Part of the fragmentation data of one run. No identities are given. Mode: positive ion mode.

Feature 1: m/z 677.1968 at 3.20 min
[127.0392,6]
[145.0497,4]
[272.0653,5]
[344.0845,29]
[353.0898,60]
[425.1113,35]
[434.1163,64]
[435.1205,11]
[506.1377,16]
[515.1420,93]
[516.1475,12]
[584.7139,4]
[585.1299,5]
[596.1690,100]
[596.6666,47]
[597.1677,21]
[618.7110,4]
[636.7200,6]

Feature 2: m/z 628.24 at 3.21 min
[80.9484,15]
[129.0407,4]
[164.9199,4]
[183.9151,4]
[514.7479,5]
[522.7677,4]
[534.7468,4]
[628.2396,100]

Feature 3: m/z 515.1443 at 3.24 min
[80.9482,13]
[127.0387,9]
[272.0633,22]
[353.0898,91]
[353.1250,9]
[354.0918,11]
[394.8361,13]
[422.8444,14]
[428.8114,22]
[430.7886,10]
[434.1165,100]
[435.1174,13]
[446.8414,12]
[450.8429,13]
[454.8103,13]
[472.8136,39]
[474.8084,17]
[490.8285,11]

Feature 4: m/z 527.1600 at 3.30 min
[69.0454,5]
[80.9485,22]
[82.9454,7]
[107.9670,5]
[365.1037,85]
[366.1090,6]
[368.8871,19]
[384.8539,7]
[410.8357,24]
[428.8527,100]
[446.8646,58]
[451.8698,6]
[458.9752,5]
[464.8719,14]
[467.7981,5]
[474.7961,7]
[487.3614,5]
[527.1564,67]

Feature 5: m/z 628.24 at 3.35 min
[80.9481,13]
[101.0303,3]
[262.0918,3]
[534.7574,3]
[626.2186,6]
[628.2406,100]

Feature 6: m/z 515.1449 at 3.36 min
[80.9482,17]
[344.0844,12]
[353.0897,83]
[353.1274,17]
[354.0936,12]
[422.8442,13]
[428.8432,19]
[434.1164,100]
[435.1174,13]
[444.8244,17]
[446.8501,15]
[450.8386,27]
[452.8250,19]
[454.8082,21]
[472.8173,52]
[474.8086,18]
[490.8316,18]
[492.8160,16]

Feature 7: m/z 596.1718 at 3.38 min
[344.0844,12]
[353.0891,50]
[434.1159,100]
[435.1176,11]
[500.7775,13]
[514.7352,12]
[515.1427,76]
[516.1456,14]
[518.7846,14]
[526.7698,7]
[528.7715,14]
[532.8052,23]
[536.7676,14]
[538.7666,6]
[546.7787,18]
[550.8058,18]
[554.7770,21]
[556.7633,21]

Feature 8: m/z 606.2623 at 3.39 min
[196.0821,11]
[222.0976,5]
[238.0926,6]
[240.1080,100]
[241.1110,11]

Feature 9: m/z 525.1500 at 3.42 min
[80.9480,21]
[92.0466,13]
[102.0914,11]
[279.0742,11]
[321.0851,14]
[365.1057,12]
[428.8369,6]
[434.8133,12]
[438.8035,11]
[442.7932,5]
[454.8200,6]
[457.8101,6]
[462.8044,5]
[479.1419,18]
[485.3566,100]
[485.7666,6]
[486.3604,43]
[487.3643,23]

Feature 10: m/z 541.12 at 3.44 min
[80.9482,38]
[82.9450,14]
[346.9326,15]
[364.9448,15]
[426.8901,38]
[428.8505,97]
[429.8535,67]
[430.8475,92]
[442.7864,13]
[446.8615,64]
[447.8629,69]
[448.8557,91]
[452.8306,17]
[466.8071,12]
[470.8464,12]
[472.8285,15]
[494.7933,14]
[541.1196,100]

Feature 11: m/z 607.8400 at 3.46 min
[80.9481,3]
[196.0824,13]
[222.0974,6]
[240.1081,100]
[241.1113,15]
[548.7943,5]
[566.8090,4]

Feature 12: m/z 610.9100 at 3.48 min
[80.9481,38]
[82.9453,11]
[91.0576,11]
[107.9667,10]
[117.8550,6]
[239.0940,24]
[285.0078,23]
[299.0609,25]
[355.0685,100]
[356.0696,33]
[357.0645,25]
[373.0785,8]
[436.9413,45]
[524.7861,26]
[542.7994,10]
[550.7807,12]
[568.7952,15]

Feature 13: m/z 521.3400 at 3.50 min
[80.9482,13]
[82.9450,4]
[102.0915,6]
[107.9664,3]
[167.0549,5]
[299.0599,9]
[300.0612,5]
[400.8492,6]
[485.3563,100]
[486.3597,31]

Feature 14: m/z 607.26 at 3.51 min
[80.9481,9]
[82.9455,3]
[92.0390,3]
[107.9668,3]
[196.0826,13]
[222.0983,4]
[240.1080,100]
[241.1102,12]

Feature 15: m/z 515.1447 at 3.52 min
[80.9482,47]
[353.0895,63]
[353.1268,20]
[422.8481,24]
[428.8024,33]
[430.7870,20]
[434.1161,80]
[444.8271,28]
[446.8409,27]
[450.7766,20]
[450.8419,32]
[452.8315,21]
[454.8072,42]
[456.8061,19]
[472.8143,100]
[474.8117,50]
[490.8267,31]
[492.8172,36]

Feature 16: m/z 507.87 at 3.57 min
[80.9483,32]
[107.9667,27]
[356.8464,11]
[368.8813,36]
[386.8501,12]
[428.8541,80]
[429.8512,27]
[430.8397,68]
[438.8466,82]
[444.8221,14]
[446.8641,64]
[447.8577,31]
[448.8405,100]
[449.8416,27]
[450.8297,32]
[456.8583,90]
[466.8458,94]
[484.8537,70]

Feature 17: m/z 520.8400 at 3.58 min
[80.9484,6]
[91.0575,4]
[107.9671,5]
[167.0548,19]
[299.0608,51]
[300.0613,16]
[301.0580,6]
[344.9758,5]
[386.8521,5]
[400.8531,4]
[428.8442,12]
[434.8189,11]
[452.8259,5]
[458.8211,5]
[474.8117,5]
[478.7994,11]
[485.3568,100]
[486.3613,36]

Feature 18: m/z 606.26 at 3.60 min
[107.9669,3]
[196.0820,12]
[222.0983,3]
[238.0936,5]
[240.1082,100]
[240.1329,3]
[241.1109,10]
[253.2713,2]
[493.0606,2]
[548.7931,3]
[566.7989,8]

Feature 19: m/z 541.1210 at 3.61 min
[107.9667,10]
[364.9445,32]
[386.8506,12]
[426.8914,26]
[428.8509,69]
[429.8506,48]
[430.8453,57]
[432.8431,12]
[446.8600,32]
[447.8592,32]
[448.8604,52]
[452.8247,24]
[458.8122,9]
[460.8102,10]
[466.8046,26]
[472.8258,28]
[478.8012,12]
[541.1189,100]

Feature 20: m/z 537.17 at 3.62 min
[80.9482,5]
[167.0545,22]
[299.0604,58]
[300.0615,20]
[301.0599,11]
[344.9753,10]
[359.0273,9]
[410.8405,13]
[415.0360,11]
[417.0327,8]
[428.8512,100]
[446.8620,86]
[451.8680,5]
[464.8728,18]
[466.8052,8]
[474.7966,13]
[492.8069,9]
[496.8021,5]

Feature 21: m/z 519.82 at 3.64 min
[80.9480,8]
[91.0575,20]
[107.9667,8]
[149.0442,7]
[167.0548,41]
[223.0636,7]
[299.0604,100]
[300.0614,23]
[301.0592,8]
[344.9750,18]
[353.1274,6]
[359.0273,16]
[386.8505,6]
[428.8463,16]
[438.8437,6]
[446.8604,7]
[474.8100,16]
[485.3571,75]

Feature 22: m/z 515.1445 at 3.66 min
[107.9668,15]
[272.0644,18]
[335.1146,16]
[353.0896,95]
[353.1269,26]
[428.8459,30]
[434.1161,100]
[435.1185,16]
[444.8210,27]
[446.8542,26]
[450.8370,29]
[452.8266,23]
[454.8100,14]
[456.8127,14]
[472.8182,38]
[474.8129,18]
[490.8295,16]
[492.8181,23]

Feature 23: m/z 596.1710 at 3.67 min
[107.9666,22]
[353.0902,75]
[434.1163,100]
[486.8058,11]
[492.8056,10]
[500.7810,27]
[506.7707,10]
[510.7719,11]
[515.1434,82]
[518.7845,22]
[526.7757,24]
[528.7731,26]
[532.7912,25]
[538.7623,11]
[546.7726,11]
[550.7996,26]
[554.7802,12]
[556.7599,10]

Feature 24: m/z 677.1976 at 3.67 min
[107.9668,9]
[263.0571,8]
[344.0855,31]
[353.0899,31]
[425.1106,24]
[434.1161,60]
[515.1424,93]
[516.1419,13]
[558.7659,10]
[564.7329,9]
[580.7441,8]
[584.7407,11]
[589.7371,8]
[596.1675,100]
[596.6634,57]
[597.1702,24]
[609.7401,9]
[632.7163,10]

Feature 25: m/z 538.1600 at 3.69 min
[91.0577,6]
[107.9666,12]
[167.0549,12]
[299.0606,38]
[300.0616,10]
[301.0590,13]
[368.8837,6]
[386.8508,8]
[410.8406,9]
[415.0348,5]
[428.8517,100]
[429.8521,19]
[446.8615,75]
[447.8615,17]
[451.8639,8]
[464.8727,17]
[474.7943,10]
[492.8144,7]

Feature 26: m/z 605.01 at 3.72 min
[59.0075,6]
[92.0471,11]
[107.9659,8]
[170.7883,6]
[196.0819,11]
[198.0871,8]
[238.0918,28]
[240.1079,100]
[374.2632,8]
[428.8543,9]
[490.7907,8]
[501.7862,8]
[522.7848,8]
[540.7997,9]
[567.7699,9]

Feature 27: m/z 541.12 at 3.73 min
[92.0463,12]
[107.9668,12]
[301.0618,11]
[346.9345,21]
[364.9445,10]
[386.8514,10]
[426.8907,10]
[428.8508,87]
[429.8518,64]
[430.8468,70]
[446.8601,50]
[447.8607,30]
[448.8583,52]
[450.8543,8]
[466.8095,23]
[468.8051,8]
[472.8265,10]
[541.1180,100]

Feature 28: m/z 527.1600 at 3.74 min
[92.0392,12]
[107.9667,10]
[220.9338,7]
[362.8850,7]
[365.1015,36]
[410.8376,8]
[428.8538,100]
[436.8238,8]
[446.8620,78]
[451.8009,7]
[452.8342,22]
[457.8065,9]
[459.8062,30]
[462.8163,8]
[464.8727,7]
[480.8303,8]
[505.7691,8]
[527.1528,26]

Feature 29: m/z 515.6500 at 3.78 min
[232.9270,12]
[263.0591,11]
[272.0637,37]
[281.0697,15]
[335.1150,16]
[344.0840,13]
[353.0895,100]
[353.1260,23]
[362.8827,15]
[426.8282,12]
[428.8505,38]
[434.1168,51]
[435.1183,13]
[444.8269,17]
[446.8619,22]
[450.8341,19]
[452.8259,15]
[492.8287,21]

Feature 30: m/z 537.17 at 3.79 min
[91.0578,8]
[107.9673,8]
[167.0548,21]
[299.0603,62]
[300.0601,18]
[301.0590,8]
[344.9749,4]
[368.8859,7]
[410.8430,10]
[415.0365,8]
[428.8517,100]
[446.8616,81]
[451.8705,8]
[464.8734,18]
[467.8020,8]
[485.8108,9]
[495.7966,13]
[496.8004,4]

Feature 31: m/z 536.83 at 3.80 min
[91.0576,11]
[97.0284,6]
[167.0547,34]
[239.0935,6]
[299.0603,100]
[300.0609,27]
[301.0588,16]
[344.9749,11]
[359.0270,15]
[415.0338,17]
[416.0343,6]
[417.0310,9]
[428.8525,31]
[446.8615,22]
[467.8011,17]
[485.8116,15]
[495.7919,17]
[516.8216,6]

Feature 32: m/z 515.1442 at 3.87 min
[97.0286,16]
[136.0614,17]
[263.0586,11]
[272.0624,20]
[282.9027,11]
[344.0847,21]
[353.0893,87]
[353.1268,18]
[362.8883,16]
[428.8481,34]
[434.1162,100]
[435.1160,12]
[444.8314,15]
[446.8627,21]
[450.8332,23]
[452.8265,27]
[468.8457,18]
[492.8233,16]

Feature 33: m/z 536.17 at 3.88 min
[97.0285,15]
[123.0549,5]
[136.0612,12]
[138.0540,6]
[152.0561,6]
[167.0549,37]
[239.0943,11]
[281.0491,11]
[299.0603,100]
[300.0605,28]
[344.9751,13]
[359.0252,14]
[415.0348,17]
[467.7960,9]
[485.8132,12]
[495.7954,12]
[506.8124,6]
[516.8262,10]

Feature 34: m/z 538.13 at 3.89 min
[97.0286,14]
[123.0550,10]
[136.0614,13]
[167.0546,15]
[231.0424,7]
[299.0606,31]
[300.0605,17]
[301.0572,8]
[368.8841,6]
[410.8395,8]
[416.0350,6]
[428.8513,100]
[429.8508,16]
[446.8625,83]
[447.8606,14]
[464.8727,15]
[485.8146,6]
[495.7972,8]

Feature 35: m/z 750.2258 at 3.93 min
[345.0936,4]
[425.1138,15]
[426.1188,14]
[506.1387,11]
[507.1463,12]
[587.1599,12]
[587.6678,8]
[588.1637,15]
[588.6651,5]
[651.1026,17]
[668.6957,5]
[669.1927,8]
[669.6971,9]
[686.7123,9]
[687.7111,9]
[688.1669,13]
[688.6666,5]
[750.2227,100]

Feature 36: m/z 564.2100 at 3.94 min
[97.0284,7]
[107.9673,5]
[136.0613,8]
[196.0823,6]
[238.0929,29]
[240.1080,95]
[241.1104,9]
[282.9041,5]
[350.8913,7]
[374.9153,16]
[392.9242,6]
[404.8513,9]
[410.8435,6]
[428.8506,100]
[446.8629,69]
[451.8720,5]
[471.8112,5]
[500.8038,6]

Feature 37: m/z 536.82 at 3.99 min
[91.0578,6]
[107.9669,12]
[167.0547,31]
[239.0934,12]
[299.0606,100]
[300.0603,29]
[301.0599,11]
[344.9754,6]
[359.0269,12]
[415.0346,19]
[428.8502,61]
[446.8611,51]
[464.8741,12]
[467.8005,21]
[468.8082,13]
[485.8129,15]
[486.8129,6]
[495.7960,27]

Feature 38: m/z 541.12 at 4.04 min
[92.0399,13]
[368.8864,9]
[428.8504,90]
[429.8512,70]
[430.8489,91]
[431.8438,10]
[432.8463,28]
[445.8133,9]
[446.8618,78]
[447.8605,61]
[448.8596,63]
[452.8285,21]
[458.8037,10]
[464.8748,11]
[466.8175,26]
[466.8753,8]
[468.8168,10]
[541.1183,100]

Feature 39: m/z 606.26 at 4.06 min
[152.0564,14]
[196.0829,5]
[204.0865,9]
[238.0931,14]
[240.1080,100]
[241.1113,11]
[350.8911,11]
[496.7888,4]
[524.7845,10]
[525.7714,5]
[533.7772,5]
[536.7885,5]
[541.7767,5]
[543.7699,6]
[548.7933,26]
[560.7828,4]
[566.8006,45]
[584.8112,11]

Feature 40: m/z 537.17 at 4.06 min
[107.9668,7]
[149.0442,3]
[167.0547,15]
[239.0928,6]
[282.9038,5]
[299.0602,51]
[300.0599,11]
[301.0577,5]
[368.8864,6]
[410.8402,13]
[415.0362,9]
[428.8513,100]
[446.8618,85]
[451.8655,6]
[464.8730,17]
[467.8010,8]
[485.8104,10]
[495.7961,11]

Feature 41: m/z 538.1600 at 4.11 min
[107.9668,6]
[167.0551,11]
[299.0603,19]
[300.0609,11]
[301.0581,6]
[368.8841,5]
[410.8396,10]
[415.0340,5]
[428.8512,100]
[429.8513,19]
[446.8619,78]
[447.8619,15]
[451.8695,8]
[452.8273,6]
[464.8737,14]
[467.8067,6]
[485.8100,7]
[495.7974,7]

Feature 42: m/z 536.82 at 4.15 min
[107.9668,16]
[167.0550,42]
[282.9044,6]
[299.0603,100]
[300.0598,29]
[301.0589,16]
[344.9752,13]
[359.0262,14]
[415.0350,18]
[428.8519,45]
[446.8622,45]
[464.8719,7]
[467.8015,20]
[468.8009,6]
[485.8135,23]
[494.8147,7]
[495.7978,25]
[513.8145,7]

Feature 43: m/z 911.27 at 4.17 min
[126.1608,3]
[145.0192,4]
[414.8648,7]
[506.1363,7]
[668.1977,8]
[695.0359,6]
[830.2432,11]
[854.6529,8]
[911.2692,100]

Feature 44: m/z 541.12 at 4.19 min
[107.9668,10]
[232.9260,8]
[368.8833,8]
[428.8513,100]
[429.8524,66]
[430.8467,92]
[431.8525,10]
[446.8624,74]
[447.8628,54]
[448.8596,56]
[449.8592,11]
[450.8580,11]
[452.8270,30]
[464.8724,12]
[466.8185,29]
[476.8020,9]
[478.8034,9]
[541.1182,81]

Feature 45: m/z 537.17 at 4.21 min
[107.9668,8]
[167.0549,12]
[282.9035,6]
[299.0601,47]
[300.0612,12]
[301.0592,6]
[344.9750,6]
[359.0250,5]
[368.8843,8]
[410.8369,10]
[415.0349,8]
[428.8512,100]
[446.8619,93]
[451.8655,6]
[464.8741,20]
[467.7985,9]
[485.8094,10]
[495.7943,10]

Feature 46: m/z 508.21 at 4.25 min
[220.9346,17]
[288.9195,27]
[334.1965,40]
[416.8353,24]
[428.8499,38]
[429.8505,27]
[430.8510,37]
[438.8476,43]
[446.8622,18]
[447.8635,21]
[448.8517,22]
[456.8600,58]
[457.8601,15]
[466.8427,100]
[467.8449,16]
[468.8395,14]
[484.8526,62]
[508.2116,95]

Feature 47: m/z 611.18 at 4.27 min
[90.9768,7]
[91.0575,11]
[92.0395,18]
[239.0943,29]
[240.0945,6]
[285.0081,8]
[299.0601,25]
[355.0684,100]
[356.0688,24]
[357.0669,10]
[373.0789,9]
[518.7886,10]
[527.7704,8]
[541.7576,9]
[548.7747,8]
[550.7942,8]
[566.7794,11]
[568.7832,8]

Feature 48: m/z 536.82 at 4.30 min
[91.0578,6]
[107.9670,11]
[167.0542,32]
[299.0602,100]
[299.0922,5]
[300.0612,28]
[301.0603,12]
[359.0276,13]
[415.0349,16]
[428.8519,56]
[446.8626,43]
[464.8735,10]
[467.8029,24]
[476.8000,6]
[477.7884,10]
[485.8129,17]
[495.7932,20]
[516.8251,5]

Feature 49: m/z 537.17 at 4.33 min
[107.9667,9]
[167.0551,19]
[282.9038,8]
[299.0602,53]
[300.0620,14]
[301.0591,6]
[344.9738,6]
[368.8843,6]
[410.8414,12]
[415.0360,8]
[428.8519,100]
[446.8620,90]
[451.8657,6]
[464.8724,20]
[467.8026,11]
[485.8135,12]
[495.7910,11]
[513.8068,6]

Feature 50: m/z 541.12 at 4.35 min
[107.9666,6]
[410.8445,8]
[428.8509,100]
[429.8519,57]
[430.8491,61]
[431.8476,14]
[432.8473,9]
[446.8620,72]
[447.8628,35]
[448.8581,53]
[449.8607,7]
[451.8691,6]
[452.8282,24]
[454.8139,7]
[464.8737,7]
[466.8198,23]
[478.8118,7]
[541.1186,74]

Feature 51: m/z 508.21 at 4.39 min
[220.9337,9]
[288.9210,16]
[334.1959,32]
[335.1994,11]
[416.8401,13]
[417.8381,10]
[428.8491,19]
[429.8503,17]
[430.8513,25]
[438.8492,28]
[446.8600,11]
[448.8528,15]
[456.8604,39]
[466.8438,50]
[467.8446,11]
[484.8531,34]
[490.2032,11]
[508.2118,100]

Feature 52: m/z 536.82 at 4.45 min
[167.0543,28]
[239.0947,11]
[281.0510,6]
[299.0607,100]
[300.0606,24]
[301.0596,16]
[344.9745,11]
[359.0279,10]
[415.0356,15]
[416.0348,6]
[428.8514,56]
[446.8646,36]
[467.8022,18]
[476.8001,6]
[477.7927,6]
[485.8090,23]
[495.7981,24]
[496.8020,12]

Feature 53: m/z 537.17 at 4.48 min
[107.9668,8]
[167.0549,16]
[282.9040,7]
[299.0604,46]
[300.0609,13]
[301.0587,6]
[359.0277,5]
[368.8852,6]
[410.8383,11]
[415.0365,6]
[428.8516,100]
[446.8619,96]
[451.8667,9]
[464.8715,17]
[467.8008,8]
[477.7911,6]
[485.8123,7]
[495.7960,14]

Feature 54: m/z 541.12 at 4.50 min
[92.0458,11]
[107.9666,11]
[282.9024,7]
[410.8408,11]
[428.8518,100]
[429.8520,60]
[430.8481,80]
[431.8463,8]
[432.8439,8]
[446.8629,68]
[447.8612,49]
[448.8577,77]
[452.8290,20]
[458.8004,9]
[466.8159,36]
[477.8056,7]
[496.8230,8]
[541.1182,81]

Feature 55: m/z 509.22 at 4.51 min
[107.9669,32]
[220.9335,15]
[288.9195,41]
[317.1696,20]
[334.1954,100]
[376.2058,14]
[416.8369,18]
[428.8463,19]
[430.8503,34]
[438.8517,38]
[448.8350,21]
[456.8573,47]
[466.8436,75]
[467.8458,17]
[468.8409,16]
[484.8530,50]
[490.2016,28]
[509.2139,70]

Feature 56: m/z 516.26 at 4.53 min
[107.9668,31]
[232.9268,27]
[250.9374,24]
[335.1144,36]
[353.1258,83]
[362.8836,36]
[402.8477,26]
[424.8306,28]
[428.8465,100]
[430.8386,40]
[446.8567,40]
[448.8564,24]
[450.8347,53]
[452.8269,45]
[468.8451,24]
[470.8416,23]
[492.8282,30]
[494.8135,42]

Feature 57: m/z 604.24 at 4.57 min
[56.0607,4]
[88.8983,5]
[92.0398,18]
[149.9476,5]
[167.1330,4]
[220.0813,8]
[226.2187,5]
[238.0930,100]
[239.0957,5]
[240.1082,21]
[350.8964,6]
[428.8506,17]
[430.8470,5]
[446.8603,5]
[490.7847,8]
[540.7887,7]

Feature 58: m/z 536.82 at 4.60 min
[92.0395,8]
[107.9668,17]
[167.0548,47]
[299.0606,100]
[300.0608,35]
[301.0593,15]
[359.0276,15]
[374.9023,6]
[415.0358,27]
[416.0368,6]
[428.8517,61]
[446.8619,63]
[464.8706,6]
[467.8021,28]
[485.8101,23]
[495.7975,41]
[496.8039,6]
[513.8073,6]

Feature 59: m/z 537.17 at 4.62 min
[107.9667,8]
[167.0545,12]
[239.0944,5]
[281.0493,5]
[282.9032,8]
[299.0601,40]
[300.0615,12]
[301.0581,5]
[368.8836,6]
[410.8379,12]
[415.0340,8]
[428.8513,100]
[446.8626,75]
[451.8668,8]
[464.8744,19]
[467.7975,9]
[485.8117,9]
[495.7944,9]

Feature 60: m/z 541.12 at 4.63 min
[107.9670,8]
[368.8853,16]
[428.8520,100]
[429.8529,45]
[430.8490,62]
[431.8451,7]
[432.8443,10]
[446.8619,58]
[447.8620,37]
[448.8614,62]
[452.8253,20]
[454.8275,7]
[462.3058,8]
[464.8764,7]
[466.8169,23]
[466.8747,8]
[468.8130,9]
[541.1176,77]

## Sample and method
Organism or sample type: Nostoc punctiforme
Mass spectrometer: Q Exactive
Preparation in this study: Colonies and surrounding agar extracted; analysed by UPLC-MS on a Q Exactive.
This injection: extract: colony and surrounding agar; strain: ATCC 29133 (PCC 73102); genotype: pks2 knockout
Title: Nostoc punctiforme ATCC 29133
